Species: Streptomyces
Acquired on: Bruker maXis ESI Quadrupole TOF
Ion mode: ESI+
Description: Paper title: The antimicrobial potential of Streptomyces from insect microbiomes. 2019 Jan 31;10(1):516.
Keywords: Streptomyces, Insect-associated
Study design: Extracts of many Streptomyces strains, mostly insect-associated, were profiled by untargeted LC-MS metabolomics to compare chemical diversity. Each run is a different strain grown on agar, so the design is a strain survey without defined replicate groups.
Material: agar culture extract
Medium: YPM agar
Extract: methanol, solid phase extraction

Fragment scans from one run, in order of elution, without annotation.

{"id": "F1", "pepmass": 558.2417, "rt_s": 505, "MZ": [558.247], "RelativeIntensity": [100]}

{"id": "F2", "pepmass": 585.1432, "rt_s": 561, "MZ": [423.095, 424.098, 585.146, 425.100], "RelativeIntensity": [100, 20, 10, 5]}

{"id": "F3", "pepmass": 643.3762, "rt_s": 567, "MZ": [443.240, 643.381, 444.243, 445.246, 223.131, 429.258, 411.214], "RelativeIntensity": [100, 94, 28, 11, 6, 6, 6]}

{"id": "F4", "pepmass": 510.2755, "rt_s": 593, "MZ": [510.279, 307.152, 508.254, 153.090, 506.267, 361.197], "RelativeIntensity": [100, 10, 5, 5, 5, 3]}

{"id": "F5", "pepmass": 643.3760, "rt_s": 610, "MZ": [443.239, 643.381, 627.384, 444.243, 613.370, 461.252, 459.234, 441.226, 614.374, 628.390, 445.250, 641.364, 251.126, 577.345, 411.215, 413.228, 595.362, 609.369, 425.229, 223.132, 442.228, 615.379, 367.221], "RelativeIntensity": [100, 94, 22, 19, 15, 13, 11, 10, 8, 8, 7, 7, 7, 7, 6, 6, 6, 6, 5, 5, 5, 5, 4]}

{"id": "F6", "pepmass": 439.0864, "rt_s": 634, "MZ": [439.089, 393.084, 394.088], "RelativeIntensity": [100, 11, 5]}

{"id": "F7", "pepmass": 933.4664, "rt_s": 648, "MZ": [933.473, 890.470, 876.405, 919.474, 891.480, 867.424, 868.427, 877.425, 918.971, 867.926, 853.934, 853.430, 848.408, 919.977, 868.927, 819.885, 897.953, 854.430, 863.429, 883.447, 876.932, 856.431, 920.472, 888.941, 892.472, 862.937], "RelativeIntensity": [100, 18, 17, 16, 15, 11, 11, 9, 9, 9, 8, 8, 8, 7, 7, 7, 5, 5, 5, 5, 5, 5, 5, 4, 4, 4]}

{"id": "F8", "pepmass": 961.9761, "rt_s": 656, "MZ": [961.984, 895.934, 896.437, 904.945, 947.980, 896.939, 933.421, 890.476, 948.488, 905.440, 947.482, 934.424, 891.475, 905.942, 897.437, 912.450, 882.441, 881.939, 882.940, 890.955, 936.430, 825.899, 939.962, 935.423, 839.400, 952.471, 953.486, 948.982], "RelativeIntensity": [100, 30, 19, 14, 13, 12, 12, 10, 9, 9, 9, 8, 7, 7, 7, 7, 6, 6, 6, 5, 4, 4, 4, 4, 4, 4, 4, 4]}

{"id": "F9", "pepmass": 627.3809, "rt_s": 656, "MZ": [443.240, 427.244, 627.385, 444.243, 428.248, 555.328, 445.254, 411.213, 625.369, 556.333, 425.228], "RelativeIntensity": [100, 79, 56, 24, 18, 15, 8, 5, 5, 4, 4]}

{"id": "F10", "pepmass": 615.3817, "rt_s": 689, "MZ": [413.229, 414.233, 427.245, 428.247, 615.387, 415.234], "RelativeIntensity": [100, 23, 22, 13, 9, 4]}

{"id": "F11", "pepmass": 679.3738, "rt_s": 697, "MZ": [427.245, 611.391, 612.395, 428.250, 613.400, 593.375, 395.217, 429.250], "RelativeIntensity": [100, 75, 32, 24, 9, 6, 5, 4]}

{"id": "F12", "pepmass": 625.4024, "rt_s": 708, "MZ": [427.245, 441.261, 625.406, 443.239, 622.028, 428.248, 442.264, 623.353, 444.243, 441.224, 540.007, 409.237, 623.032, 553.349, 395.219, 429.251, 539.332], "RelativeIntensity": [100, 79, 32, 31, 26, 17, 14, 12, 11, 8, 8, 6, 6, 5, 4, 4, 4]}

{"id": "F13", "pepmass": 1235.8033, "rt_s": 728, "MZ": [629.402, 427.245, 630.404, 428.249, 631.409, 627.383], "RelativeIntensity": [100, 45, 45, 16, 8, 5]}

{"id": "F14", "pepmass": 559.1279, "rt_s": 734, "MZ": [559.131, 266.999, 223.064, 357.067, 356.070, 355.069, 281.051, 207.033, 268.000, 283.048, 224.064, 268.997, 282.052, 208.035, 225.062, 209.031, 358.067, 284.050, 285.009, 191.002, 299.061, 359.066, 269.998, 287.008, 301.057, 343.015, 342.019, 226.044], "RelativeIntensity": [100, 7, 7, 6, 6, 6, 5, 5, 4, 4, 4, 3, 3, 3, 3, 2, 2, 1, 1, 1, 1, 1, 1, 1, 1, 1, 1, 1]}

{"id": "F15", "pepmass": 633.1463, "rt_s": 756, "MZ": [633.151, 355.070, 267.000, 356.071, 357.068, 223.064, 281.052, 207.034, 268.000, 268.997, 341.018, 282.052, 342.018, 343.016, 283.049, 224.065, 358.068, 225.062, 285.010, 208.034, 209.030, 443.240, 359.065, 286.010, 299.062], "RelativeIntensity": [100, 7, 6, 5, 5, 4, 4, 3, 2, 2, 2, 2, 2, 2, 2, 1, 1, 1, 1, 1, 1, 1, 1, 1, 1]}

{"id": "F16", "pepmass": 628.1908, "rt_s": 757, "MZ": [355.070, 427.245, 267.000, 281.051, 223.064, 341.018, 356.070, 207.033, 428.248, 357.067, 268.000, 282.052, 342.018, 285.010, 299.062, 224.065, 268.997, 343.016, 225.044, 371.101], "RelativeIntensity": [100, 82, 52, 44, 35, 29, 27, 21, 18, 14, 11, 8, 7, 6, 6, 5, 5, 5, 5, 4]}

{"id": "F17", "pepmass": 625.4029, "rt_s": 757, "MZ": [427.245, 355.070, 266.999, 281.051, 428.248, 223.064, 341.018, 207.033, 356.071, 357.068, 268.000, 282.052], "RelativeIntensity": [100, 58, 30, 25, 21, 19, 17, 13, 13, 5, 5, 4]}

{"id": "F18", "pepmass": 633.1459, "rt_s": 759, "MZ": [633.150, 355.070, 266.999, 356.071, 281.051, 357.068, 443.240, 223.064, 207.033, 341.018, 268.000, 268.997, 282.052, 283.049, 342.018, 224.064, 358.068, 444.243, 343.016, 208.034, 359.066, 225.063, 285.009, 225.044, 147.068, 427.246, 209.031, 371.100], "RelativeIntensity": [100, 12, 10, 8, 8, 7, 7, 6, 5, 5, 4, 3, 3, 3, 3, 2, 2, 2, 2, 2, 2, 1, 1, 1, 1, 1, 1, 1]}

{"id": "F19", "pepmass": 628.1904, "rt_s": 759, "MZ": [427.245, 355.070, 267.000, 223.064, 281.051, 428.249, 341.018, 356.070, 207.034, 443.239, 357.068, 268.000, 282.051, 285.011, 268.997, 299.062, 342.018], "RelativeIntensity": [100, 69, 33, 26, 26, 22, 19, 16, 15, 15, 9, 8, 5, 5, 5, 4, 4]}

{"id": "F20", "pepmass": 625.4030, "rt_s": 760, "MZ": [427.245, 355.070, 428.248, 267.000, 281.051, 223.064, 341.018, 207.033, 356.070, 443.239, 625.406], "RelativeIntensity": [100, 38, 22, 19, 17, 14, 12, 12, 9, 9, 5]}

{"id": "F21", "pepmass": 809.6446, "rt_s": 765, "MZ": [698.623, 445.338, 448.336, 193.056, 697.612, 770.683], "RelativeIntensity": [100, 90, 89, 87, 85, 82]}

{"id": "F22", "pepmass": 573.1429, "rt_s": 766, "MZ": [573.147, 281.051, 237.080, 282.052, 238.080, 357.068, 266.999, 223.064, 283.049, 356.070, 268.997, 207.033, 355.069, 267.999, 239.078, 341.016, 147.067, 343.015, 284.050, 208.035, 299.062, 225.061, 300.062, 224.065, 240.079, 327.967, 207.070, 285.011], "RelativeIntensity": [100, 15, 15, 10, 9, 8, 8, 7, 7, 6, 6, 5, 5, 5, 4, 3, 3, 3, 3, 2, 2, 2, 2, 2, 2, 2, 2, 1]}

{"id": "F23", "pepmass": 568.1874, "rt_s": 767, "MZ": [281.051, 237.080, 355.070, 267.000, 223.064, 207.034, 282.052, 341.017, 356.070, 238.081, 283.049, 326.966, 147.068, 299.062, 268.000, 285.010, 357.068, 415.039, 239.077, 225.044, 207.070, 208.034, 224.065, 342.019, 416.036, 343.015, 221.085, 163.062], "RelativeIntensity": [100, 82, 59, 45, 29, 25, 24, 17, 17, 14, 13, 13, 13, 12, 10, 10, 9, 8, 7, 7, 6, 6, 6, 5, 5, 5, 4, 4]}

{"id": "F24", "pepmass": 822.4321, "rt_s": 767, "MZ": [427.245, 822.440, 428.249, 234.038, 395.219, 611.390, 446.180, 226.952], "RelativeIntensity": [100, 40, 30, 6, 5, 5, 5, 5]}

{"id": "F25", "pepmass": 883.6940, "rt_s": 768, "MZ": [883.700, 881.704, 200.953], "RelativeIntensity": [100, 42, 5]}

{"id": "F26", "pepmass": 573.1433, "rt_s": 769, "MZ": [573.147, 237.080, 281.051, 282.052, 283.049, 239.077, 357.068, 223.064, 238.081, 356.070, 268.997, 355.070, 267.000, 208.034, 207.033, 268.001, 225.061, 147.068, 300.062, 327.968, 341.018, 209.031, 284.048, 342.019, 287.006, 328.962, 358.068, 265.024], "RelativeIntensity": [100, 17, 16, 9, 9, 7, 6, 6, 6, 6, 6, 5, 5, 5, 4, 4, 3, 3, 3, 3, 3, 2, 2, 2, 2, 2, 2, 2]}

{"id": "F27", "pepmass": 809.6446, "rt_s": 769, "MZ": [446.335, 200.952, 445.336, 769.678, 158.966, 698.615], "RelativeIntensity": [100, 77, 64, 61, 53, 51]}

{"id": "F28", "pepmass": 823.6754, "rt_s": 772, "MZ": [823.681, 427.246, 411.183, 200.952, 226.951, 301.213, 770.680, 771.668, 428.253, 352.915, 267.105, 423.094], "RelativeIntensity": [100, 5, 5, 3, 3, 3, 2, 2, 2, 2, 2, 2]}

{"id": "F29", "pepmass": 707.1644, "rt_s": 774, "MZ": [707.169, 355.070, 281.051, 341.017, 356.070, 357.067, 266.999, 342.019, 223.064, 282.052, 343.015, 207.033, 268.000, 283.049, 268.997, 358.068, 224.065, 429.088, 147.068, 225.061, 430.088, 431.086, 359.028, 208.034, 299.062, 344.015, 285.010, 149.047], "RelativeIntensity": [100, 9, 5, 5, 5, 4, 4, 3, 3, 2, 2, 2, 2, 2, 1, 1, 1, 1, 1, 1, 1, 1, 1, 1, 1, 1, 1, 1]}

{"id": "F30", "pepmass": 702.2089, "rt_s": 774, "MZ": [355.070, 341.018, 281.051, 266.999, 223.064, 356.070, 357.067, 207.033, 342.018, 429.088, 282.052, 343.016, 371.101, 268.000, 299.061, 359.028, 147.067, 283.048, 268.997, 285.010, 297.082, 224.065, 430.089], "RelativeIntensity": [100, 54, 44, 38, 27, 26, 15, 15, 13, 13, 9, 9, 7, 7, 7, 6, 5, 5, 5, 5, 5, 4, 4]}
